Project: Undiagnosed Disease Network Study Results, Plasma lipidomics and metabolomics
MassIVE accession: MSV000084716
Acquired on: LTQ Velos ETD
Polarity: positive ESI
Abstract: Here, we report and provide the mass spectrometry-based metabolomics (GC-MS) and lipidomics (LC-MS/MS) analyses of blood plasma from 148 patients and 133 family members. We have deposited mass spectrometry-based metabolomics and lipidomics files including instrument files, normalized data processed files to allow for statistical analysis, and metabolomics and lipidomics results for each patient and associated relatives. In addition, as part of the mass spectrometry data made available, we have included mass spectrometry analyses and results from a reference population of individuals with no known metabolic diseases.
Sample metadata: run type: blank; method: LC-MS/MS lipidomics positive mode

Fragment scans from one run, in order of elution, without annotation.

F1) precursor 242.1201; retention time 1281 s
96.9586|4.8; 125.0831|6.7; 137.0851|4.8; 140.9703|4.9; 142.0930|4.9; 166.8479|4.6; 169.0687|5.8; 182.0391|100.0
183.0271|11.7; 183.9479|19.5; 196.1604|26.2; 199.8180|13.3; 205.0387|10.0; 206.1918|12.5; 207.2107|6.5; 213.2581|5.9
224.1521|93.7; 225.1131|29.4

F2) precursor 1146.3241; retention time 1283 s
264.8896|7.8; 281.0689|11.7; 281.9867|5.9; 286.0022|5.3; 340.9894|39.7; 355.0460|34.3; 356.0918|24.6; 359.1376|28.3
371.1716|15.0; 371.9950|16.1; 429.0315|20.7; 430.0331|69.7; 445.9609|5.7; 520.1446|7.0; 1042.5060|13.7; 1111.4797|58.6
1112.2328|100.0

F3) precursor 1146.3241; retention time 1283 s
265.0710|9.7; 267.2351|4.2; 281.1948|12.5; 285.3518|7.9; 341.0088|30.2; 355.1722|38.6; 428.9786|36.2; 445.1372|22.3
503.1655|17.4; 519.1077|6.6; 685.3984|4.5; 798.3587|13.3; 811.3727|4.8; 912.7126|7.9; 1095.1029|9.4; 1109.3373|4.3
1110.4658|35.0; 1111.2249|100.0

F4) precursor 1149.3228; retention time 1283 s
268.9202|5.9; 341.0890|8.7; 342.0794|9.3; 355.0427|35.4; 357.2194|7.9; 360.9381|12.8; 429.2098|31.8; 430.1292|57.0
431.1908|9.1; 431.9586|10.6; 502.9171|12.4; 504.2414|6.5; 505.3158|4.9; 653.4507|13.7; 907.6166|9.5; 920.8707|17.2
1089.5094|9.9; 1114.1918|100.0

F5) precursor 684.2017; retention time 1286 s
147.0658|7.9; 149.0450|30.4; 207.0325|8.8; 221.0846|47.4; 223.0640|7.0; 225.0432|28.4; 239.0953|14.5; 266.9992|9.3
281.0515|19.1; 285.0100|19.5; 299.0621|13.4; 341.0180|100.0; 355.0704|70.5; 359.0288|74.3; 400.9848|16.7; 418.9956|5.2
429.0889|44.9; 475.0036|8.2

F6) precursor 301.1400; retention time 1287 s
109.0251|13.1; 111.0126|8.5; 134.9855|12.0; 148.9381|9.5; 168.0272|9.3; 173.1882|9.2; 186.1056|5.3; 227.1278|6.5
237.1146|6.1; 240.2450|100.0; 242.0946|10.0; 244.1825|9.1; 245.1109|20.8; 255.1154|22.9; 265.1539|6.4; 269.1707|11.2
283.2185|40.9; 284.2459|16.5

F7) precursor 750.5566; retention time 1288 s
367.2632|12.6; 565.5087|14.5; 592.1633|16.2; 624.4342|15.7; 644.2880|12.7; 663.4908|79.7; 665.2190|100.0; 677.2219|12.1
690.5589|33.7; 691.6921|15.3; 692.4482|33.1; 712.3308|14.7; 714.1958|14.7; 715.5582|30.0; 731.6571|47.9; 732.6480|83.4
733.6047|50.5; 742.6545|14.4

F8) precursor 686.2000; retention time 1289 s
149.0448|56.9; 221.0844|74.0; 223.0789|22.5; 225.0430|43.2; 239.0952|23.2; 281.0514|26.0; 285.0099|26.1; 341.0174|94.8
342.0182|57.5; 343.0156|100.0; 355.0700|69.6; 356.0705|37.4; 357.0675|72.0; 359.0286|77.9; 360.0292|42.8; 361.0260|77.8
429.0877|28.2; 431.0866|55.8

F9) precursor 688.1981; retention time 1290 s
149.0448|44.3; 221.0844|43.0; 223.0802|30.3; 341.0176|33.2; 342.0182|41.4; 343.0153|100.0; 344.0154|43.1; 345.0134|37.4
357.0674|65.7; 358.0678|31.4; 359.0348|27.6; 359.0572|26.5; 360.0288|32.9; 361.0259|73.9; 362.0258|33.2; 363.0243|25.5
431.0865|36.9; 433.0854|28.0

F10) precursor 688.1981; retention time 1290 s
340.9853|6.3; 342.1161|6.4; 342.9930|18.4; 343.9651|9.6; 345.0348|8.9; 354.9942|7.0; 356.0228|7.9; 357.0222|24.8
358.0083|11.4; 359.1082|14.1; 361.1223|4.0; 429.0490|17.8; 430.0594|29.9; 431.0663|100.0; 432.0393|62.1; 433.0313|86.8
447.1164|3.3; 449.0353|2.9

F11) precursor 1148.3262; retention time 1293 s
327.1919|24.4; 342.4258|20.8; 354.9792|35.9; 429.0542|14.0; 446.2569|16.4; 447.0679|19.2; 504.1653|24.6; 633.6104|19.5
706.5855|26.5; 873.7340|12.3; 937.3119|16.8; 962.7708|22.0; 1012.6659|41.9; 1063.2684|30.2; 1087.6865|45.5; 1111.5835|44.1
1113.0406|100.0; 1129.7410|32.6

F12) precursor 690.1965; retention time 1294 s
149.0450|34.2; 151.0417|30.2; 221.0844|27.6; 223.0806|56.3; 227.0397|35.3; 343.0151|80.9; 344.0155|70.6; 345.0129|100.0
346.0144|32.2; 357.0677|59.6; 358.0686|44.5; 359.0647|65.4; 361.0272|55.4; 362.0256|46.6; 363.0239|77.8; 431.0847|24.6
433.0845|50.5; 435.0833|24.5
